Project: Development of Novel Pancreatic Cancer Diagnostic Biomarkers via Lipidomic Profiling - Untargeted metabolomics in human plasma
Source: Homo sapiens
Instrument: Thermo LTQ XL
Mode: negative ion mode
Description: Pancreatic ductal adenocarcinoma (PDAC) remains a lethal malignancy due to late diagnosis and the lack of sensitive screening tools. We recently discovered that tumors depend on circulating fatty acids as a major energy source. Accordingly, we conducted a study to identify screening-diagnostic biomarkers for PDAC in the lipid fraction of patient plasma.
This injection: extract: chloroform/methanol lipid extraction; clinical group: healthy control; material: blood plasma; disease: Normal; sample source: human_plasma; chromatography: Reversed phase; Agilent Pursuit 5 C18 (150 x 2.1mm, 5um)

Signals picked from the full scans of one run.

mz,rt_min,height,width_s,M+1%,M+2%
305.2,4.91,1.9e5,4,-,-
249.0,4.91,1.9e5,22,-,-
355.3,4.91,1.9e5,11,-,-
355.3,4.91,1.4e5,3,-,-
297.2,4.91,1.1e5,4,-,-
316.9,4.91,7.1e4,8,-,-
255.2,4.91,1.2e6,4,16,-
301.2,4.91,2.7e5,4,-,-
313.3,4.91,9.2e4,5,-,-
339.2,4.91,7.8e4,4,-,-
353.3,4.94,6.0e4,5,-,-
181.0,4.95,2.4e5,22,-,-
325.3,4.95,8.4e4,5,-,-
473.3,4.97,1.1e6,5,27,-
317.2,4.98,1.9e5,5,-,-
331.3,4.99,4.8e5,4,23,-
281.2,5.00,4.3e6,4,20,-
327.3,5.00,7.3e5,4,19,-
563.5,5.00,2.7e5,4,38,-
341.3,5.00,1.7e5,12,-,-
369.3,5.00,1.4e5,13,-,-
365.2,5.00,1.2e5,4,-,-
383.4,5.00,9.3e4,14,-,-
297.2,5.01,1.4e5,4,-,-
113.0,5.03,1.1e6,26,-,-
344.3,5.03,1.1e5,3,-,-
397.4,5.03,8.1e4,4,-,-
393.3,5.04,1.5e5,4,-,-
334.3,5.04,1.0e5,3,-,-
337.3,5.07,9.0e4,4,-,-
187.1,5.09,6.9e4,21,-,-
229.2,5.09,4.4e4,4,-,-
293.2,5.09,3.9e4,3,-,-
173.1,5.10,1.2e5,21,-,-
201.1,5.10,5.4e4,21,-,-
159.1,5.10,4.5e4,3,-,-
145.1,5.10,4.4e4,3,-,-
103.0,5.13,9.1e4,10,-,-
377.3,5.15,2.9e5,5,21,-
387.3,5.15,2.1e5,5,22,-
379.3,5.15,9.2e4,5,-,-
404.3,5.15,6.3e4,4,-,-
828.5,5.15,3.9e4,2,-,-
564.3,5.16,7.6e5,6,35,7
346.2,5.16,7.0e5,6,18,-
169.0,5.22,4.1e4,21,-,-
229.2,5.22,3.3e4,14,-,-
257.2,5.22,2.5e4,13,-,-
409.3,5.24,6.3e4,3,-,-
243.2,5.24,2.7e4,12,-,-
411.4,5.25,3.4e4,4,-,-
857.5,5.25,2.5e4,5,-,-
833.5,5.28,2.7e4,5,-,-
658.5,5.32,8.1e4,5,38,-
145.1,5.34,4.5e4,15,-,-
159.1,5.36,4.3e4,13,-,-
818.6,5.36,3.3e4,5,-,-
491.3,5.40,1.3e5,4,34,-
250.1,5.40,5.5e4,12,-,-
866.6,5.40,4.0e4,5,-,-
138.0,5.40,2.8e4,11,-,-
283.3,5.48,9.7e5,5,18,-
329.3,5.48,2.2e5,5,19,-
393.2,5.48,8.5e4,7,-,-
567.5,5.48,6.1e4,4,-,-
411.4,5.48,5.8e4,13,-,-
367.2,5.49,3.8e5,6,18,20
355.3,5.49,7.8e4,6,-,-
341.3,5.49,4.4e4,7,-,-
370.3,5.50,1.1e5,7,-,-
383.4,5.50,7.9e4,13,-,-
397.4,5.50,6.9e4,13,-,-
372.3,5.51,7.0e4,4,-,-
293.2,5.51,5.7e4,14,-,-
299.3,5.51,4.2e4,12,-,-
309.3,5.52,1.6e5,4,-,-
353.3,5.52,1.5e5,5,-,-
117.0,5.52,6.3e4,2,-,-
285.2,5.52,3.6e4,7,-,-
201.1,5.55,6.4e4,6,-,-
229.2,5.55,6.2e4,6,-,-
243.2,5.55,4.9e4,9,-,-
257.2,5.55,4.2e4,8,-,-
215.2,5.55,4.1e4,5,-,-
173.1,5.57,1.5e5,6,-,-
187.1,5.57,7.9e4,4,-,-
159.1,5.58,5.2e4,4,-,-
145.1,5.58,5.1e4,4,-,-
313.3,5.59,2.7e4,3,-,-
117.0,5.63,4.0e4,6,-,-
139.0,5.64,5.8e4,13,-,-
165.0,5.65,4.2e4,7,-,-
213.0,5.66,5.1e4,119,-,-
641.4,5.67,7.5e4,3,-,-
191.0,5.67,3.0e4,3,-,-
615.5,5.67,3.0e4,3,-,-
344.0,5.67,2.9e4,21,-,-
605.4,5.68,1.5e5,4,39,-
885.5,5.68,9.7e4,10,54,-
115.2,5.68,3.5e4,13,-,-
